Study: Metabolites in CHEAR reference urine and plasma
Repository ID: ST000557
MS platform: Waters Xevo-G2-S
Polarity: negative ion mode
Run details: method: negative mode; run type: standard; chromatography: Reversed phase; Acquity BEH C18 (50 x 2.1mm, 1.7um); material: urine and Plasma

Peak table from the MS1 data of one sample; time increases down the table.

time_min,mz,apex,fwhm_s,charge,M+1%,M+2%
3.59,326.986,2.8e3,21,-,-,-
3.59,567.003,2.6e3,7,-,-,-
3.59,360.988,2.5e3,9,-,-,-
3.59,421.009,2.4e3,13,-,-,-
3.59,359.010,2.3e3,6,-,-,-
3.59,515.008,2.3e3,16,-,-,-
3.59,581.012,2.1e3,12,-,-,-
3.59,537.000,2.1e3,11,-,-,-
3.59,441.003,2.0e3,17,-,-,-
3.59,278.985,1.7e3,11,-,-,-
3.59,362.984,1.7e3,11,-,-,-
3.59,490.983,1.6e3,13,-,-,-
3.59,510.982,1.5e3,8,-,-,-
3.59,522.996,1.5e3,11,-,-,-
3.59,779.032,1.5e3,14,-,-,-
3.59,811.016,1.5e3,12,-,-,-
3.61,298.993,3.3e3,9,-,-,-
3.61,376.986,3.2e3,36,-,-,-
3.61,391.007,2.8e3,34,-,-,-
3.61,505.017,2.7e3,7,-,-,-
3.61,272.995,2.6e3,21,-,-,-
3.61,278.990,2.5e3,10,-,-,-
3.61,494.993,2.4e3,12,-,-,-
3.61,294.986,2.4e3,16,-,-,-
3.61,305.010,2.3e3,5,-,-,-
3.61,355.012,2.2e3,14,-,-,-
3.61,447.015,1.9e3,9,-,-,-
3.61,465.016,1.9e3,12,-,-,-
3.61,260.871,1.9e3,11,-,-,-
3.61,327.005,1.7e3,15,-,-,-
3.61,583.045,1.7e3,14,-,-,-
3.61,600.995,1.6e3,18,-,-,-
3.61,367.001,1.6e3,7,-,-,-
3.61,444.984,1.5e3,10,-,-,-
3.61,597.038,1.5e3,7,-,-,-
3.63,412.995,3.1e3,4,-,-,-
3.63,438.998,3.0e3,10,-,-,-
3.63,452.998,2.9e3,7,-,-,-
3.63,192.990,2.6e3,10,-,-,-
3.63,387.014,2.6e3,14,-,-,-
